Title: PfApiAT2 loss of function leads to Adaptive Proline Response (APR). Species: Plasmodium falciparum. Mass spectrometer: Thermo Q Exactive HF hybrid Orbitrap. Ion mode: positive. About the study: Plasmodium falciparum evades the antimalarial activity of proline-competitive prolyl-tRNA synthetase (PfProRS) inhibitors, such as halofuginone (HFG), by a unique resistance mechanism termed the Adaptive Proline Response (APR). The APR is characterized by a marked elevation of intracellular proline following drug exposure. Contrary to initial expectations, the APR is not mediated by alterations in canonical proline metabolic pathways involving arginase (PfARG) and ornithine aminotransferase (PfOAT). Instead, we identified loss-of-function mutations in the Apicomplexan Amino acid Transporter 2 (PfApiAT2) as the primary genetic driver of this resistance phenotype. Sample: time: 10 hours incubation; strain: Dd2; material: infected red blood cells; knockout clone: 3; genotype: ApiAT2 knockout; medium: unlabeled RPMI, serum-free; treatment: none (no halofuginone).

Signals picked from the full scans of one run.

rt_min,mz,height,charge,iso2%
1.80,337.273,1.9e6,1,-
1.80,367.335,1.7e6,1,45
1.80,584.524,1.0e6,1,-
1.80,516.426,8.9e5,1,-
1.80,595.529,8.9e5,1,-
1.80,397.382,7.5e5,1,-
1.80,663.574,6.9e5,-,-
1.80,285.242,6.9e5,-,-
1.80,621.545,5.9e5,-,-
1.80,575.503,5.9e5,1,-
1.80,481.388,5.6e5,1,-
1.80,598.540,5.4e5,1,-
1.80,182.962,4.9e5,-,-
1.80,383.366,4.6e5,-,-
1.80,133.065,4.6e5,-,-
1.80,586.541,4.4e5,1,-
1.80,319.153,4.2e5,-,-
1.80,70.951,4.1e5,-,-
1.80,609.526,3.7e5,-,-
1.80,620.531,3.6e5,-,-
1.80,483.404,3.6e5,-,-
1.80,189.164,3.5e5,-,-
1.80,521.381,3.4e5,-,-
1.80,627.573,3.4e5,-,-
1.80,551.503,3.4e5,1,-
1.80,512.415,3.3e5,-,-
1.80,518.442,3.2e5,-,-
1.80,582.342,3.0e5,-,-
1.80,381.351,3.0e5,-,-
1.80,361.273,2.9e5,-,-
1.80,517.371,2.8e5,-,-
1.80,579.524,2.8e5,-,-
1.80,523.397,2.7e5,-,-
1.80,217.195,2.7e5,-,-
1.80,602.522,2.6e5,-,-
1.80,479.372,2.5e5,-,-
1.80,265.252,2.5e5,-,-
1.80,257.226,4.0e5,-,-
1.80,359.159,2.7e5,-,-
1.81,603.534,2.3e6,1,-
1.81,135.117,7.4e5,-,-
1.81,474.378,6.3e5,1,-
1.81,311.257,6.1e5,-,-
1.81,624.555,4.7e5,1,-
1.81,395.366,3.7e5,-,-
1.81,591.498,2.9e5,1,-
1.81,270.279,2.8e5,-,-
1.81,223.988,2.8e6,-,-
1.81,641.590,2.6e6,1,-
1.81,643.526,2.5e6,1,-
1.81,605.550,1.9e6,1,-
1.81,265.003,1.8e6,-,-
1.81,578.521,1.6e6,-,-
1.81,662.571,1.5e6,-,-
1.81,431.279,1.5e6,1,-
1.81,645.542,1.5e6,1,14
1.81,641.511,1.4e6,1,-
1.81,399.325,1.3e6,1,-
1.81,449.309,1.1e6,-,-
1.81,608.524,1.0e6,-,-
1.81,161.132,1.0e6,1,-
1.81,601.518,8.0e5,-,-
1.81,200.972,8.0e5,-,-
1.81,626.570,7.9e5,-,-
1.81,619.529,7.7e5,-,-
1.81,616.175,7.3e5,1,-
1.81,243.210,7.3e5,-,-
1.81,147.117,7.1e5,-,-
1.81,175.148,6.6e5,-,-
1.81,661.155,6.5e5,1,-
1.81,272.969,6.4e5,-,-
1.81,149.132,5.3e5,-,-
1.81,455.372,5.2e5,1,-
1.81,375.216,5.1e5,-,-
1.81,219.210,5.0e5,-,-
1.81,665.511,4.9e5,1,-
1.81,445.367,4.7e5,1,-
1.81,217.143,4.6e5,-,-
1.81,203.179,4.6e5,-,-
1.81,105.070,4.5e5,-,-
1.81,569.315,4.5e5,-,-
1.81,502.244,4.4e5,-,-
1.81,81.070,4.0e5,-,-
1.81,549.488,3.9e5,-,-
1.81,664.586,3.9e5,-,-
1.81,623.561,3.8e5,-,-
1.81,92.336,3.7e5,-,-
1.81,365.319,3.6e5,-,-
1.81,625.177,3.5e5,-,-
1.81,133.101,3.3e5,-,-
1.81,622.546,3.2e5,-,-
1.81,589.480,3.2e5,-,-
1.81,233.226,3.1e5,-,-
1.81,205.195,3.0e5,-,-
1.81,227.033,2.9e5,-,-
1.81,427.246,2.8e5,-,-
1.81,446.347,2.7e5,-,-
1.81,229.195,2.6e5,-,-
1.81,591.533,2.6e5,-,-
1.81,381.314,2.6e5,-,-
1.81,660.148,2.5e5,-,-
1.81,625.228,2.4e5,3,-
1.81,245.226,2.4e5,-,-
1.83,462.202,2.7e6,1,-
1.83,376.259,2.2e6,1,-
1.83,421.317,1.4e6,1,-
1.83,398.241,8.7e5,1,-
1.83,632.451,7.7e5,1,-
1.83,291.101,6.5e5,1,-
1.83,411.310,4.6e5,-,-
1.83,490.410,4.2e5,1,-
1.83,418.222,3.5e5,-,-
1.83,495.366,3.3e5,-,-
1.83,393.285,2.7e6,1,-
1.83,417.336,2.2e6,1,-
1.83,449.148,2.1e6,1,-
1.83,277.128,1.6e6,-,-
1.83,457.328,7.9e5,1,-
1.83,418.175,7.4e5,-,-
1.83,522.238,6.6e5,-,-
1.83,387.325,4.5e5,1,-
1.83,435.346,3.9e5,-,-
1.83,676.658,3.4e5,1,-
1.83,484.184,3.3e5,-,-
1.83,658.648,2.6e5,-,-
1.83,625.318,2.4e5,-,-
1.84,674.643,5.8e5,-,-
1.84,157.049,6.4e5,-,-
1.85,760.583,4.1e5,-,-
1.85,672.628,3.2e5,-,-
1.85,203.091,9.6e5,-,-
1.85,279.112,5.7e5,1,-
1.85,656.633,3.4e5,1,-
1.85,675.646,2.6e5,-,-
1.86,670.610,1.5e6,1,-
1.86,329.149,5.9e5,1,-
1.86,269.174,4.4e5,-,-
1.86,237.185,4.0e5,-,-
1.86,219.174,4.0e5,-,-
1.86,72.069,3.5e5,-,-
1.86,298.245,2.7e5,-,-
1.86,419.180,2.5e5,-,-
1.86,70.067,2.5e5,-,-
1.86,655.275,3.9e5,-,-
1.86,201.164,3.5e5,-,-
1.87,597.270,1.1e6,1,8
1.87,626.587,3.6e5,1,-
1.88,297.242,1.2e6,-,-
1.88,668.594,1.2e6,1,-
1.88,620.597,1.1e6,1,-
1.88,211.109,1.0e6,-,-
1.88,98.984,6.4e5,-,-
1.88,644.597,5.1e5,1,-
1.88,279.231,4.6e5,1,-
1.88,448.186,4.2e5,1,-
1.88,155.047,4.0e5,-,-
1.88,418.279,3.6e5,-,-
1.88,174.149,3.2e5,-,-
1.88,581.239,3.0e5,1,-
1.88,634.612,2.9e5,1,-
1.88,303.231,2.9e5,-,-
1.88,657.255,2.9e5,-,-
1.88,616.602,2.8e5,1,-
1.88,315.133,2.4e5,-,-
1.88,622.612,2.4e5,-,-
1.88,602.587,8.9e5,1,20
1.88,618.581,3.0e5,1,-
1.88,642.577,2.7e5,1,-
1.88,156.138,2.6e5,-,-
1.89,432.191,1.4e6,1,-
1.89,508.207,1.3e6,1,-
1.89,178.086,9.1e5,1,-
1.89,210.112,5.5e5,-,-
1.89,496.244,2.5e5,-,-
1.89,318.191,2.4e5,-,-
1.90,510.224,5.3e5,1,-
1.90,269.211,2.8e5,-,-
1.91,195.138,4.4e5,-,-
1.91,99.044,2.9e5,-,-
1.91,281.128,2.5e5,-,-
1.91,663.242,8.9e5,1,-
1.91,564.534,4.8e5,1,-
1.91,454.173,4.6e5,-,-
1.91,534.343,4.2e5,1,-
1.91,546.524,3.9e5,1,-
1.91,548.540,3.0e5,1,-
1.92,269.128,1.6e6,1,-
1.92,633.231,8.9e5,1,-
1.92,123.081,8.6e5,-,-
1.92,560.500,8.3e5,1,-
1.92,518.493,7.1e5,-,-
1.92,566.550,7.0e5,1,-
1.92,520.327,6.2e5,1,-
1.92,625.264,6.0e5,-,-
1.92,568.566,5.2e5,1,-
1.92,311.221,3.2e5,-,-
1.92,274.164,2.8e5,-,-
1.92,217.158,2.5e5,-,-
1.92,399.250,1.4e6,1,-
1.92,368.388,6.7e5,1,-
1.92,537.507,3.3e5,-,-
1.92,289.273,2.4e5,-,-
1.93,519.496,3.1e5,-,-
1.93,506.493,2.7e5,-,-
1.93,540.536,6.4e5,-,-
1.93,536.504,6.3e5,-,-
1.94,703.706,1.4e6,1,17
1.94,388.354,6.8e5,1,-
1.94,492.477,5.9e5,-,-
1.94,510.488,5.4e5,1,-
1.94,275.258,5.4e5,-,-
1.94,197.173,2.5e5,-,-
1.94,352.356,6.5e5,-,-
1.94,303.304,4.5e5,-,-
1.94,626.268,2.8e5,-,-
1.95,75.072,7.3e5,-,-
1.95,299.138,5.0e5,-,-
1.95,337.637,3.3e5,-,-
1.95,489.234,3.1e5,-,-
1.95,410.177,2.9e5,-,-
1.95,387.192,2.6e6,1,-
1.95,75.074,2.4e6,-,-
1.95,84.584,1.5e6,-,-
1.95,612.252,1.3e6,-,-
1.95,75.185,1.0e6,-,-
1.95,75.073,7.9e5,-,-
1.95,84.835,4.5e5,-,-
1.95,256.227,3.9e5,-,-
1.95,254.211,3.7e5,-,-
1.95,199.188,3.6e5,-,-
1.95,561.310,3.4e5,-,-
1.95,339.053,3.2e5,-,-
1.95,136.021,2.8e5,-,-
1.95,71.085,2.5e5,-,-
1.95,493.480,2.4e5,-,-
1.96,724.525,5.1e5,-,-
1.96,170.154,3.8e5,-,-
1.96,268.263,3.3e5,-,-
1.96,409.174,1.5e6,-,-
1.96,408.307,1.1e6,1,-
1.96,245.175,4.6e5,-,-
1.96,181.158,4.4e5,-,-
1.96,254.247,3.4e5,-,-
1.97,173.132,5.7e5,-,-
1.97,163.148,3.8e5,-,-
1.97,227.164,3.3e5,-,-
1.97,221.175,3.0e5,-,-
1.97,184.169,2.9e5,-,-
1.97,404.206,2.7e5,-,-
1.97,208.169,1.3e6,1,-
1.97,209.153,1.1e6,1,-
1.97,358.308,8.8e5,1,-
1.97,191.143,7.6e5,-,-
1.97,376.296,5.4e5,-,-
1.97,509.279,5.3e5,-,-
1.97,240.232,4.5e5,-,-
1.97,325.118,4.0e5,-,-
1.97,250.177,3.5e5,-,-
1.97,723.658,2.4e5,-,-
1.97,673.659,1.7e6,1,-
1.97,120.056,1.5e6,-,-
1.97,387.179,1.1e6,1,-
1.97,409.161,3.3e5,-,-
1.97,356.279,3.2e5,-,-
1.97,356.291,2.9e5,-,-
1.98,500.179,3.3e5,-,-
1.98,671.644,3.0e5,-,-
1.98,312.325,1.9e6,1,-
1.98,324.325,7.2e5,-,-
1.98,247.227,2.7e5,-,-
1.99,647.644,1.8e6,1,-
1.99,478.197,1.5e6,1,-
1.99,542.250,4.8e5,-,-
1.99,382.367,2.7e5,-,-
2.00,367.335,4.4e5,1,-
2.00,380.351,2.6e5,-,-
2.00,619.613,3.4e5,1,-
2.01,308.294,9.8e5,1,-
2.01,192.138,9.5e5,1,-
2.01,212.201,2.5e6,1,-
2.01,374.302,2.5e6,1,-
2.01,256.117,1.2e6,1,-
2.01,350.326,5.2e5,1,-
2.01,333.299,3.8e5,-,-
2.01,306.279,3.6e5,-,-
2.01,355.320,3.6e5,-,-
2.01,263.237,3.4e5,-,-
2.01,364.341,3.1e5,-,-
2.01,565.566,2.9e5,1,-
2.01,337.311,2.9e5,-,-
2.01,331.165,2.5e5,-,-
2.01,223.988,2.5e5,-,-
2.01,347.315,2.4e5,-,-
2.02,224.091,1.1e6,-,-
2.02,399.394,4.7e5,1,-
2.02,595.254,4.1e5,1,-
2.02,287.139,3.0e5,-,-
2.02,336.201,2.7e5,-,-
2.02,359.159,2.4e5,-,-
2.02,280.263,2.1e6,1,-
2.02,395.363,8.4e5,1,-
2.02,100.076,3.5e5,-,-
2.02,343.164,3.1e5,-,-
2.02,327.264,3.0e5,-,-
2.03,228.232,6.1e5,-,-
2.03,340.320,5.0e5,-,-
2.03,532.355,3.3e5,-,-
2.03,249.206,1.5e6,1,-
2.03,173.153,3.3e5,-,-
2.04,319.284,1.2e6,1,-
2.04,278.247,8.6e5,1,-
2.04,335.294,3.9e5,-,-
2.04,537.535,3.5e5,-,-
2.04,414.320,3.1e5,-,-
2.04,364.356,3.1e5,-,-
2.04,393.165,2.6e5,-,-
2.04,151.096,2.6e5,-,-
2.04,627.244,4.9e5,1,-
2.04,600.353,3.5e5,1,-
2.04,285.123,2.7e5,-,-
2.05,307.247,2.1e6,1,-
2.05,169.086,7.1e5,-,-
2.05,324.274,5.9e5,-,-
2.05,464.430,2.9e5,-,-
2.05,383.279,2.8e5,-,-
2.05,283.153,2.7e5,-,-
2.05,253.143,2.4e5,-,-
2.05,326.305,2.4e6,1,-
2.05,123.081,2.2e6,1,-
2.05,368.315,2.2e6,1,-
2.05,366.299,1.9e6,1,-
2.05,400.305,1.4e6,1,-
2.05,382.315,1.3e6,1,-
2.05,319.299,1.1e6,1,-
2.05,166.086,1.0e6,-,-
2.05,324.289,1.0e6,1,-
2.05,233.174,9.9e5,-,-
2.05,348.289,8.0e5,1,-
2.05,141.091,7.7e5,-,-
2.05,167.106,7.3e5,-,-
2.05,115.076,7.2e5,-,-
2.05,365.289,7.2e5,-,-
2.05,394.352,7.1e5,-,-
2.05,225.148,6.7e5,-,-
2.05,111.081,5.8e5,-,-
2.05,345.144,5.5e5,-,-
2.05,253.179,5.3e5,-,-
2.05,227.127,4.9e5,-,-
2.05,165.091,4.7e5,-,-
2.05,157.122,4.6e5,-,-
2.05,291.252,4.3e5,-,-
2.05,235.169,4.1e5,-,-
2.05,371.123,4.0e5,-,-
2.05,181.122,4.0e5,-,-
2.05,109.065,3.9e5,-,-
2.05,179.106,3.9e5,-,-
2.05,217.158,3.7e5,-,-
2.05,127.075,3.7e5,-,-
2.05,195.138,3.6e5,-,-
2.05,223.169,3.5e5,-,-
2.05,113.060,3.5e5,-,-
2.05,332.294,3.4e5,-,-
2.05,149.096,3.3e5,-,-
2.05,178.086,3.2e5,-,-
2.05,197.117,3.2e5,-,-
2.05,279.180,3.1e5,-,-
2.05,356.352,3.1e5,-,-
2.05,277.237,3.0e5,-,-
2.05,171.101,3.0e5,-,-
2.05,223.133,2.8e5,-,-
2.05,177.127,2.7e5,-,-
2.05,99.081,2.7e5,-,-
2.05,127.112,2.6e5,-,-
2.05,322.274,2.6e5,-,-
2.05,291.216,2.6e6,1,-
2.05,631.275,1.6e6,1,-
2.05,183.101,1.1e6,-,-
2.05,250.177,9.8e5,-,-
2.05,267.159,8.0e5,1,-
2.05,200.201,7.9e5,-,-
2.05,298.273,7.2e5,1,-
2.05,121.101,6.9e5,-,-
2.05,308.242,6.4e5,-,-
2.05,153.091,6.2e5,-,-
2.05,380.336,6.0e5,1,-
2.05,137.096,6.0e5,-,-
2.05,440.358,5.6e5,-,-
2.05,329.149,5.0e5,-,-
2.05,125.096,4.1e5,-,-
2.05,239.200,3.8e5,-,-
2.05,154.086,3.8e5,-,-
2.05,235.154,3.7e5,-,-
2.05,364.284,3.4e5,-,-
2.05,599.249,2.9e5,1,-
2.05,408.368,2.9e5,-,-
2.05,237.148,2.5e5,-,-
2.05,349.258,2.5e5,-,-
2.05,458.347,2.5e5,-,-
2.05,659.270,2.4e5,-,-
2.05,235.190,2.4e5,-,-
